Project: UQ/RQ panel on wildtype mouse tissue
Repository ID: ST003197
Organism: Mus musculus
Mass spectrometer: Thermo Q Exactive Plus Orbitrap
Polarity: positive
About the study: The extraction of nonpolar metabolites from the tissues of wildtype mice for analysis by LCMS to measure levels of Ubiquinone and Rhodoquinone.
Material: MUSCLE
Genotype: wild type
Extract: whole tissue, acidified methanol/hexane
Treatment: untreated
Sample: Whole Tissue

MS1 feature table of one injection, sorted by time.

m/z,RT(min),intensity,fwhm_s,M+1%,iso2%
678.480,0.47,2.0e4,5,48,-
722.504,0.47,1.9e4,5,-,-
748.521,0.48,4.4e4,4,-,-
773.440,0.48,3.4e4,2,-,-
809.587,0.48,3.0e4,5,-,-
763.615,0.48,2.8e4,5,-,-
746.583,0.48,2.6e4,4,-,-
759.576,0.48,2.5e4,4,-,-
634.455,0.48,2.3e4,4,42,-
795.058,0.48,2.3e4,1,-,-
752.525,0.48,2.2e4,2,-,-
873.710,0.48,1.9e4,2,-,-
751.095,0.48,4.4e4,1,-,-
810.600,0.48,4.0e4,5,-,-
813.681,0.48,3.4e4,5,50,-
784.589,0.48,3.0e4,5,-,-
713.444,0.48,2.6e4,2,42,-
874.538,0.48,2.6e4,2,55,37
648.064,0.48,2.6e4,1,-,-
817.720,0.48,2.1e4,6,-,-
813.542,0.48,2.7e4,4,-,-
608.387,0.48,2.6e4,1,33,-
813.680,0.64,2.0e4,4,-,-
789.635,0.66,2.7e4,16,-,-
616.465,0.67,3.8e4,2,31,-
814.542,0.67,3.3e4,4,-,-
713.446,0.68,3.8e4,1,-,-
861.500,0.68,2.8e4,2,-,-
601.523,0.68,2.7e4,2,40,-
757.467,0.68,2.7e4,1,-,-
680.484,0.68,2.7e4,3,38,-
857.759,0.68,2.5e4,1,-,-
855.741,0.68,2.0e4,0,-,-
810.601,0.68,2.3e4,26,-,-
813.555,0.68,2.2e4,2,-,-
888.569,0.68,2.1e4,8,48,-
758.574,0.68,2.8e4,47,-,-
674.509,0.69,2.2e4,2,33,-
828.549,0.70,1.9e4,3,-,-
610.259,0.70,1.9e4,2,-,-
905.599,0.72,3.3e4,25,-,-
833.440,0.73,2.8e4,5,-,-
904.592,0.73,4.8e4,75,-,-
701.410,0.77,2.6e4,2,53,23
628.542,0.84,3.8e4,47,-,-
813.541,0.84,2.2e4,1,-,-
680.483,0.86,2.8e4,3,-,-
841.574,0.86,2.3e4,7,-,-
764.532,0.86,2.0e4,26,-,-
625.394,0.87,3.0e4,6,-,-
669.420,0.88,2.3e4,6,-,-
688.583,0.89,2.6e4,2,-,-
789.618,0.89,2.6e4,2,-,-
837.542,0.89,2.5e4,137,-,-
813.554,0.89,2.2e4,6,-,-
750.539,0.89,2.5e4,31,-,-
813.684,0.89,2.0e4,13,25,-
729.420,0.90,4.1e4,7,-,-
887.566,0.91,3.2e4,98,-,-
713.445,0.91,2.0e4,6,40,-
813.681,0.93,2.1e4,7,-,-
665.466,0.94,3.0e4,3,30,-
789.636,0.95,2.7e4,117,-,-
621.445,0.96,3.1e4,3,21,-
813.557,0.96,2.2e4,3,-,-
644.495,1.02,2.5e4,4,39,-
600.467,1.06,2.8e4,3,-,-
601.527,1.08,4.8e4,1,53,-
731.422,1.08,2.6e4,2,-,-
655.382,1.08,2.6e4,1,-,-
796.546,1.08,2.1e4,1,-,-
621.433,1.08,2.5e4,2,-,-
861.502,1.08,4.7e4,1,-,-
757.468,1.08,3.6e4,1,-,-
643.370,1.08,3.5e4,1,-,-
752.520,1.08,3.2e4,1,-,-
709.507,1.08,3.0e4,1,-,-
829.720,1.08,2.9e4,1,-,-
801.495,1.08,2.3e4,1,-,-
611.357,1.08,2.0e4,1,-,-
813.540,1.09,2.2e4,2,-,-
810.601,1.12,2.4e4,72,-,-
813.553,1.13,2.1e4,3,-,-
813.673,1.13,2.0e4,1,-,-
658.510,1.17,2.9e4,3,40,19
813.684,1.17,2.0e4,6,-,-
813.685,1.20,1.9e4,12,-,-
614.485,1.21,4.4e4,3,-,-
813.541,1.29,1.9e4,4,-,-
681.489,1.38,2.0e4,1,-,-
625.394,1.40,4.8e4,2,25,-
708.503,1.40,4.6e4,4,27,-
669.421,1.40,4.2e4,1,31,-
855.743,1.40,4.0e4,1,-,-
713.445,1.40,3.6e4,1,40,-
601.525,1.40,3.3e4,3,44,-
701.409,1.40,2.9e4,1,58,23
757.465,1.40,2.1e4,2,-,-
813.671,1.41,2.0e4,2,-,-
794.564,1.42,3.9e4,72,-,-
